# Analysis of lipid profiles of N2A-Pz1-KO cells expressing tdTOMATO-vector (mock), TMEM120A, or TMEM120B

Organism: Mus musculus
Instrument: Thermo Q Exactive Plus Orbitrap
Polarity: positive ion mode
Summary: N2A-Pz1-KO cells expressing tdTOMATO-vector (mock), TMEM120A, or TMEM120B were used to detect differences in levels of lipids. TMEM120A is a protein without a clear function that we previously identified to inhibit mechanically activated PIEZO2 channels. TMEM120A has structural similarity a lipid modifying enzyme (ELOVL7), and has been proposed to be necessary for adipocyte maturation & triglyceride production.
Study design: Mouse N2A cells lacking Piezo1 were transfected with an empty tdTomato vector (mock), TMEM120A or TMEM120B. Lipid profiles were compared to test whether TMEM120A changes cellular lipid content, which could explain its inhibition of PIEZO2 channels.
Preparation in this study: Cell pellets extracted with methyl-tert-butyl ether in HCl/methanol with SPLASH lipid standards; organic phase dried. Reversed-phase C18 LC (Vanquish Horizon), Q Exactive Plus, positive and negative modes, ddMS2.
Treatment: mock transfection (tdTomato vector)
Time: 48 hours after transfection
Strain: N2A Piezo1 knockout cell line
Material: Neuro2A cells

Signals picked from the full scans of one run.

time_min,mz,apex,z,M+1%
12.18,540.4253,4.4e6,1,35
12.20,383.3989,2.6e6,1,27
12.20,774.2797,1.6e6,1,33
12.21,338.3412,3.0e7,1,23
12.21,722.5320,1.9e6,1,40
12.21,400.3779,9.9e5,1,25
12.21,675.6753,9.9e5,-,-
12.22,360.3231,8.9e6,1,25
12.22,312.3255,2.9e6,-,-
12.26,460.3626,7.6e6,-,-
12.27,465.3180,2.2e6,1,29
12.27,329.2422,9.5e5,-,-
12.28,488.3940,1.1e6,1,28
12.29,461.3660,2.1e6,1,14
12.29,748.5475,6.9e5,1,49
12.30,362.3047,2.3e6,1,25
12.31,838.5581,6.8e5,1,50
12.32,326.3413,1.1e6,1,22
12.35,441.2968,1.6e6,1,30
12.37,734.4956,7.2e5,-,-
12.42,350.3023,1.7e6,1,23
12.42,692.9181,1.3e6,2,72
12.42,852.5583,1.2e6,-,-
12.43,876.5583,1.3e6,-,-
12.44,328.3204,1.5e7,1,22
12.45,765.5456,1.4e6,-,-
12.45,575.5026,7.6e5,-,-
12.46,338.3047,9.3e5,1,23
12.49,419.3149,1.2e7,1,28
12.50,506.4198,5.0e6,1,34
12.50,902.5738,5.0e6,1,53
12.50,520.4354,3.0e6,1,36
12.50,464.3728,1.5e6,1,30
12.50,907.5291,1.4e6,1,52
12.51,625.5180,1.6e6,1,47
12.54,675.5425,3.8e6,1,40
12.55,764.5422,3.1e6,-,-
12.55,759.5862,2.6e6,1,43
12.55,570.5464,1.8e6,1,42
12.55,882.5688,1.1e6,1,48
